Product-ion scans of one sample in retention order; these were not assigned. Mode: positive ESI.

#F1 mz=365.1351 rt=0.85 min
+++, >30%: 365.134 | ++, 5-30%: 103.053, 106.036, 120.081, 125.070, 160.032, 199.019, 207.113, 229.153, 243.098, 244.040, 244.071, 249.101, 253.111, 257.058, 265.057, 288.942, 298.112, 304.115, 311.152, 336.860, 345.142, 350.169, 363.183 | +, <5%: 329.156

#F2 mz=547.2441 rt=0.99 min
+++, >30%: 146.059, 188.071, 205.097 | ++, 5-30%: 118.065, 119.070, 143.072, 144.081, 147.065, 155.038, 159.092, 165.061, 170.060, 189.074, 206.098, 227.074, 239.109, 272.082, 316.148, 340.145, 359.219, 372.215, 447.120, 470.983, 496.221, 508.198, 521.701, 534.645, 545.596

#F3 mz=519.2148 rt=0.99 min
+++, >30%: 146.059, 188.070, 205.096 | ++, 5-30%: 118.066, 127.086, 130.065, 132.081, 144.080, 147.064, 170.058, 189.072, 206.100, 212.020, 217.125, 218.043, 223.110, 259.208, 281.158, 288.162, 312.131, 313.129, 337.106, 340.082, 373.109, 437.729, 487.214, 500.398

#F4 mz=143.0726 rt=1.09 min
+++, >30%: 115.054, 117.067, 143.073 | ++, 5-30%: 91.054, 116.062, 118.065, 125.104, 128.049, 140.977, 141.039, 141.061, 141.093, 141.117

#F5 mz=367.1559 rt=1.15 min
+++, >30%: 365.134 | ++, 5-30%: 116.073, 136.063, 144.074, 146.057, 155.117, 158.001, 159.090, 161.082, 163.074, 188.069, 205.093, 229.089, 229.125, 231.180, 243.106, 271.105, 283.045, 326.684, 327.032, 332.116, 349.145, 350.158, 350.820 | +, <5%: 280.132

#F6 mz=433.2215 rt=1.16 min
+++, >30%: 144.081, 146.061, 188.071, 205.097 | ++, 5-30%: 81.961, 115.053, 116.049, 117.071, 118.065, 132.079, 142.063, 143.076, 144.046, 145.087, 156.015, 170.061, 173.055, 189.073, 193.003, 206.009, 206.097, 207.098, 227.080, 229.158, 341.252, 426.211, 431.168, 431.251

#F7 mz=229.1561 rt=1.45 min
+++, >30%: 116.071, 183.113, 229.154 | ++, 5-30%: 117.075, 118.086, 119.089, 132.101, 145.930, 149.057, 184.117, 213.066 | +, <5%: 97.965, 100.076, 105.033, 110.907, 128.110, 143.064, 143.102, 146.964, 162.005, 163.946, 182.092, 186.168, 186.956, 187.925, 204.122, 211.107

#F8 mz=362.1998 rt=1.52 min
+++, >30%: 105.034, 105.049, 119.048, 129.102, 132.105, 163.074, 169.988, 181.049, 199.059, 199.186, 200.187, 203.096, 230.085, 230.137, 278.033, 283.115, 295.166, 300.075 | ++, 5-30%: 117.069, 186.086, 204.113, 215.047, 241.116, 309.190, 332.216, 343.191

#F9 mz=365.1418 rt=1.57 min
+++, >30%: 119.050, 122.084, 132.081, 136.072, 159.111, 178.132, 187.110, 196.109, 229.013, 230.107, 243.096, 267.113, 285.196, 285.277, 288.202, 322.171, 339.690, 358.187, 363.262

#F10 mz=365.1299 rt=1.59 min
+++, >30%: 365.135 | ++, 5-30%: 181.092, 200.100, 285.169, 359.117, 363.190

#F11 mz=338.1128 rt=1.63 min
+++, >30%: 222.135, 252.135, 338.108 | ++, 5-30%: 118.063, 145.061, 172.068, 173.058, 181.084, 217.092, 221.068, 233.099, 244.065, 275.123, 279.143, 293.073, 323.132

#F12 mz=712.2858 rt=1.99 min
+++, >30%: 712.288 | ++, 5-30%: 110.072, 246.097, 249.145, 270.104, 285.095, 291.083, 313.139, 340.117, 341.140, 342.146, 351.126, 363.132, 364.134, 367.131, 368.127, 369.138, 378.129, 380.155, 390.144, 398.154, 443.190, 489.199, 494.191, 512.202, 620.506, 633.509, 708.836

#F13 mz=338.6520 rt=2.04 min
+++, >30%: 337.104 | ++, 5-30%: 110.069, 136.056, 136.075, 137.081, 143.114, 146.057, 151.115, 159.090, 173.118, 183.153, 197.127, 198.131, 199.083, 222.128, 225.128, 253.091, 254.096, 268.186, 306.995, 315.106, 321.134, 328.162, 332.169, 333.838, 336.190, 336.675, 338.653

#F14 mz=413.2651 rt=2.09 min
+++, >30%: 265.153, 281.097 | ++, 5-30%: 110.071, 116.069, 120.081, 122.097, 136.060, 155.079, 162.037, 163.032, 166.088, 192.107, 196.143, 203.104, 213.118, 225.104, 264.144, 266.155, 341.205, 358.224, 375.189, 377.870, 385.196, 403.664, 405.672, 406.826, 410.967, 411.178

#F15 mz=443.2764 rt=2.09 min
+++, >30%: 136.076, 295.164 | ++, 5-30%: 91.054, 111.054, 119.051, 127.030, 176.102, 181.998, 189.126, 197.079, 218.114, 225.151, 231.097, 239.065, 249.075, 258.149, 263.086, 293.039, 294.132, 296.166, 298.170, 311.134, 348.112, 373.965, 393.874, 399.827, 408.219, 443.276

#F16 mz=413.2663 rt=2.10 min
+++, >30%: 265.154, 281.098 | ++, 5-30%: 120.080, 129.103, 130.060, 136.063, 156.105, 162.043, 166.087, 176.084, 187.070, 194.085, 218.104, 224.097, 232.071, 241.030, 263.136, 266.161, 268.107, 282.098, 297.113, 330.164, 340.215, 361.877, 363.895, 380.193, 390.967, 404.660

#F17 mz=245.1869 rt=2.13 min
+++, >30%: 245.186 | ++, 5-30%: 96.052, 107.086, 115.051, 119.082, 120.079, 129.105, 130.053, 131.095, 132.101, 135.042, 149.959, 159.077, 161.004, 161.135, 167.970, 169.090, 186.109, 198.136, 199.181, 200.187, 201.088, 202.138, 203.057, 210.122, 220.046, 224.111, 230.104

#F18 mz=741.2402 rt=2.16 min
+++, >30%: 741.235 | ++, 5-30%: 110.071, 116.069, 166.027, 206.009, 212.040, 213.095, 234.011, 261.029, 277.042, 278.023, 299.145, 318.950, 321.134, 347.080, 381.112, 482.158, 568.237, 568.270, 587.314, 588.259, 612.685, 622.979, 716.287, 725.939, 738.372, 739.230, 739.372

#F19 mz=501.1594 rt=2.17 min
+++, >30%: 501.160 | ++, 5-30%: 86.098, 110.076, 130.050, 155.065, 185.076, 217.078, 222.101, 230.113, 245.184, 293.216, 294.146, 337.089, 338.189, 343.106, 347.110, 383.253, 429.197, 432.726, 441.839, 453.226, 459.903, 460.214, 468.065, 477.229, 478.894, 493.717, 496.526

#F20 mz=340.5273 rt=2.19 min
+++, >30%: 110.071, 120.081, 163.077, 338.207 | ++, 5-30%: 105.033, 129.068, 166.086, 184.047, 207.175, 208.103, 238.153, 269.173, 270.134, 277.122, 292.202, 293.198, 300.674, 313.839, 321.168, 322.169, 323.168, 328.854, 329.179, 333.206, 336.174, 338.109

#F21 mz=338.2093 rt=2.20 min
+++, >30%: 338.206 | ++, 5-30%: 110.072, 120.081, 156.078, 292.201, 294.217, 320.185 | +, <5%: 92.047, 93.040, 95.062, 103.061, 115.056, 146.136, 172.112, 180.074, 194.076, 205.097, 224.984, 242.149, 266.885, 290.177, 313.836, 314.167, 316.151, 325.176, 332.868, 333.678, 336.152

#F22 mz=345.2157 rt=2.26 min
+++, >30%: 185.081, 187.108, 214.117, 246.146 | ++, 5-30%: 105.035, 125.060, 132.102, 153.055, 154.062, 163.077, 164.079, 183.149, 186.082, 186.122, 188.114, 197.094, 211.076, 211.144, 215.103, 216.106, 229.118, 247.150, 253.085, 276.130, 282.182, 328.184, 343.203, 345.211

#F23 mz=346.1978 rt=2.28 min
+++, >30%: 133.086, 185.080, 187.108, 201.124, 215.105, 247.131, 327.203 | ++, 5-30%: 107.014, 141.097, 157.105, 164.077, 169.096, 177.115, 186.088, 188.120, 202.070, 204.093, 205.066, 214.115, 221.141, 226.095, 229.120, 230.120, 245.153, 277.152, 311.846, 328.206, 344.214

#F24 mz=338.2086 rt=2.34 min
+++, >30%: 338.208 | ++, 5-30%: 93.044, 93.073, 105.035, 110.072, 111.056, 116.071, 120.076, 121.045, 124.087, 129.103, 143.124, 155.150, 158.048, 158.992, 159.085, 183.118, 193.083, 242.154, 247.099, 269.947, 277.162, 294.115, 301.174, 307.100, 321.106, 326.957, 336.183

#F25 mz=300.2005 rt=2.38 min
+++, >30%: 159.092, 285.122, 300.198 | ++, 5-30%: 95.057, 110.072, 114.057, 132.080, 143.093, 170.059, 178.005, 191.003, 193.138, 194.137, 202.106, 227.137, 235.098, 239.238, 242.115, 250.150, 251.047, 257.134, 257.250, 277.066, 283.175, 292.831, 294.187, 298.142, 298.187

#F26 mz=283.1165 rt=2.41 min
+++, >30%: 281.136, 283.115 | ++, 5-30%: 108.066, 110.072, 125.097, 133.088, 149.064, 153.054, 165.048, 165.086, 170.061, 171.079, 172.079, 174.059, 196.073, 200.148, 205.120, 209.116, 211.096, 214.141, 216.136, 218.122, 225.108, 244.161, 245.107, 245.147, 251.189, 265.143

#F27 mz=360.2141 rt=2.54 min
+++, >30%: 105.034, 163.077, 201.122, 229.117 | ++, 5-30%: 115.051, 131.068, 132.080, 157.097, 159.093, 183.108, 184.099, 189.075, 197.128, 198.132, 202.124, 203.134, 205.096, 213.119, 219.136, 228.136, 229.176, 236.989, 244.117, 246.145, 286.040, 297.113, 304.184, 333.202

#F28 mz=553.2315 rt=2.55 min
+++, >30%: 120.080, 277.117, 278.124, 279.168 | ++, 5-30%: 108.053, 129.100, 132.083, 136.074, 137.102, 166.084, 222.012, 231.115, 252.154, 259.109, 280.179, 306.139, 307.137, 337.103, 343.103, 412.206, 482.058, 511.186, 527.830, 541.923, 546.292, 546.738, 549.848, 551.705

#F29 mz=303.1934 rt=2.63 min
+++, >30%: 126.090, 143.118, 189.122 | ++, 5-30%: 111.077, 117.064, 120.084, 127.092, 133.104, 164.966, 165.040, 165.086, 171.110, 190.126, 199.110, 201.129, 211.111, 220.173, 244.149, 251.072, 256.190, 257.144, 257.191, 258.189, 267.125, 269.092, 285.180, 287.148, 303.189

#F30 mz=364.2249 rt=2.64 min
+++, >30%: 158.099, 171.150, 199.143, 203.121, 231.116 | ++, 5-30%: 110.099, 132.104, 144.082, 151.115, 152.082, 155.073, 165.076, 172.157, 175.065, 194.104, 204.119, 211.068, 217.131, 218.145, 231.167, 232.121, 233.117, 234.068, 243.095, 255.114, 263.163, 355.895, 362.218

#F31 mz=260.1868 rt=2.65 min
+++, >30%: 201.111, 260.186 | ++, 5-30%: 91.051, 93.055, 97.971, 99.080, 106.039, 124.977, 135.084, 144.102, 160.130, 161.132, 168.111, 187.147, 190.067, 193.122, 196.098, 205.086, 207.136, 209.152, 210.159, 215.064, 215.146, 235.049, 240.786, 251.084, 258.107, 258.141

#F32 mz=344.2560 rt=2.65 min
+++, >30%: 185.164, 199.180, 213.156, 229.153, 245.185, 342.237 | ++, 5-30%: 105.033, 116.073, 163.077, 164.078, 172.191, 183.149, 186.166, 187.142, 197.129, 211.075, 211.144, 212.080, 215.137, 225.089, 227.176, 228.183, 230.163, 233.149, 291.102, 296.196, 329.225, 342.203

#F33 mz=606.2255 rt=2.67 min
+++, >30%: 365.133, 606.221 | ++, 5-30%: 129.101, 142.084, 156.097, 193.089, 205.100, 215.136, 232.098, 250.011, 261.170, 267.154, 297.154, 315.197, 325.065, 338.090, 366.134, 490.585, 496.752, 525.567, 529.773, 582.779, 590.269, 602.643, 602.716, 603.082, 603.209, 603.715

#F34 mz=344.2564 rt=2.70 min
+++, >30%: 163.076, 181.049, 185.163, 213.160, 231.171 | ++, 5-30%: 105.033, 130.094, 132.100, 143.098, 146.064, 155.068, 157.172, 160.132, 183.148, 186.166, 187.070, 193.125, 197.059, 197.129, 211.146, 212.146, 214.164, 232.175, 245.186, 268.186, 325.095, 341.723, 342.239

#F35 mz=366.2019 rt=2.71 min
+++, >30%: 120.080, 173.127, 201.125, 219.150, 253.116 | ++, 5-30%: 93.067, 118.067, 119.091, 121.065, 129.071, 129.098, 145.057, 151.059, 151.098, 155.118, 166.085, 199.038, 202.135, 249.126, 255.063, 265.118, 276.123, 289.125, 307.096, 319.128, 338.200, 347.725, 364.186

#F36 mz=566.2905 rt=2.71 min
+++, >30%: 91.056, 120.082, 127.037, 129.095, 147.077, 169.061, 173.071, 187.149, 201.082, 219.071, 219.104, 226.113, 235.113, 273.086, 278.106, 290.168, 291.129, 307.164, 337.092, 339.177, 417.145, 501.292, 505.216, 506.804, 529.220, 563.147, 564.348, 564.759

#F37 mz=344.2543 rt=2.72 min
+++, >30%: 105.032, 163.076, 181.047, 185.164, 199.179, 213.159 | ++, 5-30%: 109.025, 132.102, 164.075, 175.081, 182.054, 183.116, 183.148, 184.158, 211.071, 211.110, 211.143, 214.163, 227.173, 229.158, 231.168, 245.183, 246.189, 247.194, 293.175, 320.728, 342.196, 342.236

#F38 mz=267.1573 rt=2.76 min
+++, >30%: 265.140, 267.156 | ++, 5-30%: 120.081, 141.090, 191.121, 194.117, 197.057, 231.028, 246.041, 265.103 | +, <5%: 91.054, 95.090, 98.955, 108.051, 119.082, 121.030, 121.083, 125.015, 134.072, 142.082, 145.083, 170.058, 179.065, 193.119, 195.072, 208.081, 223.104, 259.099

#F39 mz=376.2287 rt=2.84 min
+++, >30%: 185.163, 213.159, 217.135, 245.130, 263.140 | ++, 5-30%: 98.061, 102.059, 120.083, 132.100, 162.073, 166.082, 167.069, 169.132, 170.061, 193.086, 196.140, 207.069, 218.139, 221.015, 257.098, 264.146, 265.158, 265.980, 279.165, 313.090, 358.236, 374.224, 376.227

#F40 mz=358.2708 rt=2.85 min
+++, >30%: 163.076, 199.181, 227.174, 245.186 | ++, 5-30%: 95.067, 105.035, 105.071, 131.087, 153.052, 154.065, 181.091, 189.049, 207.101, 221.163, 228.178, 258.134, 269.118, 278.186, 299.156, 311.105, 315.130, 319.105, 327.137, 333.097, 338.198, 339.229, 356.210, 358.268

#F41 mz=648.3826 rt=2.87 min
+++, >30%: 631.356, 632.351, 648.378 | ++, 5-30%: 129.101, 143.124, 151.044, 177.113, 184.112, 264.167, 287.150, 307.076, 309.201, 337.103, 338.110, 349.178, 365.138, 367.167, 393.227, 403.229, 409.234, 437.235, 457.774, 480.885, 578.913, 585.841, 629.752, 640.776, 645.117

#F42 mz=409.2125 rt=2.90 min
+++, >30%: 245.185, 247.083, 265.095 | ++, 5-30%: 120.083, 131.038, 132.106, 136.075, 147.032, 157.052, 167.069, 193.071, 207.132, 243.131, 249.116, 249.160, 250.163, 261.081, 266.038, 266.088, 277.116, 277.157, 279.176, 280.167, 329.146, 329.673, 363.208, 364.206, 384.208

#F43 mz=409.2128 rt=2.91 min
+++, >30%: 247.085 | ++, 5-30%: 107.052, 111.083, 113.028, 120.081, 129.023, 131.038, 149.049, 157.052, 175.062, 193.077, 199.133, 202.107, 213.156, 217.110, 219.090, 233.158, 243.131, 245.189, 248.086, 249.117, 249.162, 265.097, 277.153, 279.167, 299.848, 360.694, 363.204

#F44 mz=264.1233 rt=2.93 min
+++, >30%: 125.095, 171.102, 182.107, 209.152, 227.128, 235.064, 245.137 | ++, 5-30%: 91.054, 96.042, 113.094, 120.082, 154.079, 166.086, 175.075, 179.105, 187.081, 189.110, 191.139, 210.156, 217.056, 219.095, 227.166, 228.127, 246.147, 249.146, 255.140, 262.200, 264.124

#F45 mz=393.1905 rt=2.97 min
+++, >30%: 393.188 | ++, 5-30%: 110.070, 296.151, 297.093, 384.886, 391.209 | +, <5%: 114.053, 119.091, 120.080, 129.107, 136.070, 140.032, 177.096, 179.099, 187.100, 192.112, 199.153, 213.124, 220.108, 224.135, 228.151, 229.117, 235.156, 245.153, 284.200, 313.118, 374.257, 380.185

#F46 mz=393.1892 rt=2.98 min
+++, >30%: 393.188 | ++, 5-30%: 99.080, 110.070, 114.070, 121.082, 122.069, 132.107, 133.097, 135.123, 140.044, 165.128, 171.102, 176.100, 201.122, 215.018, 231.070, 233.074, 248.116, 263.155, 273.115, 286.154, 293.138, 304.152, 307.123, 315.113, 358.142, 375.215, 391.211

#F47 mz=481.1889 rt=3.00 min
+++, >30%: 137.059, 285.111, 297.114 | ++, 5-30%: 110.073, 120.082, 122.038, 138.062, 147.090, 149.056, 174.085, 194.074, 205.059, 209.039, 239.071, 243.115, 249.125, 265.086, 280.178, 301.122, 315.122, 327.106, 401.138, 402.128, 421.162, 422.221, 433.161, 459.246, 479.252

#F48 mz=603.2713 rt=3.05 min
+++, >30%: 415.163 | ++, 5-30%: 209.049, 227.060, 228.060, 233.166, 245.067, 246.072, 263.080, 416.167, 433.171 | +, <5%: 151.010, 157.100, 165.030, 171.031, 187.078, 210.050, 213.051, 221.090, 236.126, 257.125, 304.114, 417.171, 448.652, 459.123, 485.779, 600.346, 601.301, 601.550

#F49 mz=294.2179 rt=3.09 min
+++, >30%: 194.117, 294.216 | ++, 5-30%: 93.069, 95.056, 103.063, 117.071, 120.081, 121.036, 121.076, 131.068, 132.103, 135.114, 156.071, 159.093, 195.120, 205.074, 208.103, 212.193, 217.116, 221.202, 222.203, 248.210, 249.088, 249.218, 250.145, 250.223, 277.158, 282.085

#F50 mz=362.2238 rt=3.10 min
+++, >30%: 105.033, 133.084, 163.073, 199.124, 206.089, 210.142, 362.223 | ++, 5-30%: 95.088, 102.069, 126.100, 158.967, 162.128, 168.140, 194.129, 221.134, 223.163, 232.083, 251.088, 259.083, 265.159, 267.171, 285.099, 300.199, 308.226, 325.173, 340.838, 346.728, 360.214

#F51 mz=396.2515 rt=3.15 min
+++, >30%: 396.249 | ++, 5-30%: 95.059, 110.072, 111.041, 133.081, 144.082, 147.116, 153.094, 166.091, 177.112, 182.086, 211.062, 213.165, 217.148, 229.107, 233.169, 236.080, 243.137, 251.059, 281.141, 331.111, 339.866, 341.198, 341.249, 350.239, 377.240, 379.201, 380.242

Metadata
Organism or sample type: Homo sapiens
MS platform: maXis
Material: skin swab
Dataset: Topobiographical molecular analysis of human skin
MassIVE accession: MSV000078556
